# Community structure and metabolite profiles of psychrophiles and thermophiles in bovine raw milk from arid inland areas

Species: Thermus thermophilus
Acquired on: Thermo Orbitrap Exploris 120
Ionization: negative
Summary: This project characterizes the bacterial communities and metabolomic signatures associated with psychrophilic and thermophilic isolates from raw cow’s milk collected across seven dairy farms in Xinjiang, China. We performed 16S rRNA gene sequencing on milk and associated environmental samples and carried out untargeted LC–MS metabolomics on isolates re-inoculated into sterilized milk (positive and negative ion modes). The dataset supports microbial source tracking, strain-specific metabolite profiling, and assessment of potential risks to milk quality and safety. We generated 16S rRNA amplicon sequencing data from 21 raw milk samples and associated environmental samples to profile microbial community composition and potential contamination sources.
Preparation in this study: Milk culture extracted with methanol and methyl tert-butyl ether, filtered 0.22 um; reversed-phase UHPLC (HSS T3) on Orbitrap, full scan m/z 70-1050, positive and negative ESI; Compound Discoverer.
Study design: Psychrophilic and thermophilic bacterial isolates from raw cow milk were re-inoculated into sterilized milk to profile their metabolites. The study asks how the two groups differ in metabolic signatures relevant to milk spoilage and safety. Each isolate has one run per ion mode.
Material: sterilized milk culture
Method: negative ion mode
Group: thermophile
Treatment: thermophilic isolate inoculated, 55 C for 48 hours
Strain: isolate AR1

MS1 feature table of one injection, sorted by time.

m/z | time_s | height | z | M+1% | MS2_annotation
117.929 | 3 | 3.3e5 | - | - |
116.929 | 6 | 2.7e6 | - | - |
116.929 | 8 | 2.8e6 | - | - |
117.929 | 10 | 3.4e5 | - | - |
117.929 | 11 | 3.4e5 | - | - |
116.929 | 12 | 2.8e6 | - | - |
117.929 | 20 | 3.1e5 | - | - |
116.929 | 21 | 2.5e6 | - | - |
117.929 | 25 | 2.9e5 | - | - |
116.929 | 27 | 2.4e6 | - | - |
117.929 | 29 | 2.9e5 | - | - |
116.929 | 31 | 2.3e6 | - | - |
117.929 | 34 | 2.7e5 | - | - |
165.020 | 40 | 2.5e6 | 1 | 9 |
121.030 | 40 | 3.0e5 | 1 | 10 |
112.938 | 40 | 5.8e5 | - | - |
170.943 | 40 | 3.0e5 | - | - | C2H3O5S2-
352.856 | 43 | 4.3e5 | - | - |
428.980 | 43 | 2.9e5 | 1 | 20 |
282.920 | 43 | 2.0e5 | - | - |
276.875 | 43 | 8.2e5 | - | - |
314.894 | 43 | 2.3e5 | 1 | 23 |
284.916 | 43 | 2.5e5 | - | - |
278.871 | 43 | 2.4e5 | - | - |
518.792 | 43 | 2.3e5 | 1 | 39 |
474.794 | 43 | 1.9e5 | - | - |
200.893 | 43 | 1.8e5 | - | - |
318.885 | 44 | 4.7e6 | 1 | 21 |
122.970 | 44 | 1.2e6 | - | - |
376.856 | 44 | 1.1e6 | 1 | 22 |
298.879 | 44 | 1.0e6 | - | - |
316.890 | 44 | 9.8e5 | 1 | 21 |
354.862 | 44 | 9.2e5 | 1 | 21 |
258.918 | 44 | 8.6e5 | - | - |
380.848 | 44 | 8.1e5 | 1 | 28 |
240.908 | 44 | 7.9e5 | - | - |
180.941 | 44 | 7.6e5 | - | - |
260.914 | 44 | 5.9e5 | - | - |
352.866 | 44 | 5.2e5 | 1 | 21 |
300.875 | 44 | 4.7e5 | - | - |
197.808 | 44 | 4.6e5 | - | - |
321.880 | 44 | 4.1e5 | - | - |
322.877 | 44 | 4.1e5 | 1 | 16 |
374.859 | 44 | 3.6e5 | 1 | 28 |
440.814 | 44 | 3.2e5 | 1 | 31 |
458.825 | 44 | 3.0e5 | 1 | 35 |
224.948 | 44 | 2.5e5 | - | - |
242.904 | 44 | 2.5e5 | - | - |
438.818 | 44 | 1.9e5 | 1 | 35 |
299.878 | 44 | 1.9e5 | - | - |
262.910 | 44 | 1.8e5 | - | - |
178.945 | 44 | 4.8e6 | - | - |
238.912 | 44 | 4.0e6 | - | - |
214.923 | 44 | 2.0e6 | - | - |
256.923 | 44 | 1.1e6 | - | - |
294.896 | 44 | 8.9e5 | - | - |
293.900 | 44 | 6.4e5 | - | - |
274.889 | 44 | 5.1e5 | - | - |
272.893 | 44 | 4.6e5 | - | - |
216.919 | 44 | 4.3e5 | - | - |
276.885 | 44 | 3.2e5 | - | - |
158.939 | 44 | 2.4e5 | - | - |
372.873 | 44 | 2.3e5 | - | - |
172.989 | 44 | 1.8e5 | - | - |
296.883 | 44 | 1.8e5 | - | - |
236.916 | 44 | 8.6e6 | - | - |
290.904 | 44 | 7.2e6 | - | - |
176.950 | 44 | 5.2e6 | - | - |
292.900 | 44 | 4.2e6 | - | - |
212.926 | 44 | 3.0e6 | - | - |
254.927 | 44 | 1.4e6 | - | - |
237.916 | 44 | 1.3e6 | 1 | 8 |
291.903 | 44 | 1.1e6 | - | - |
135.895 | 44 | 8.0e5 | 1 | 8 |
177.949 | 44 | 6.1e5 | 1 | 11 |
330.919 | 44 | 4.2e5 | 1 | 25 |
234.921 | 44 | 3.4e5 | - | - |
198.955 | 44 | 3.3e5 | - | - |
213.926 | 44 | 3.1e5 | - | - |
305.992 | 44 | 3.1e5 | - | - |
156.943 | 44 | 2.9e5 | - | - |
166.836 | 44 | 2.9e5 | - | - |
255.927 | 44 | 2.2e5 | 1 | 10 |
180.860 | 44 | 2.1e5 | - | - |
252.942 | 44 | 2.1e5 | - | - |
215.922 | 44 | 2.1e5 | - | - |
134.895 | 44 | 6.8e6 | 1 | 0 |
128.036 | 44 | 1.8e6 | 1 | 6 |
191.056 | 44 | 7.5e5 | 1 | 10 | C7H11O6-
164.840 | 44 | 5.6e5 | - | - |
162.843 | 44 | 5.4e5 | - | - |
210.931 | 44 | 4.2e5 | - | - |
132.900 | 44 | 3.5e5 | - | - |
288.908 | 44 | 3.5e5 | - | - |
195.811 | 44 | 3.2e5 | - | - |
256.094 | 44 | 3.1e5 | - | - |
248.971 | 44 | 3.0e5 | - | - |
230.960 | 44 | 2.7e5 | - | - |
146.046 | 44 | 2.3e5 | - | - |
187.098 | 44 | 2.1e5 | - | - |
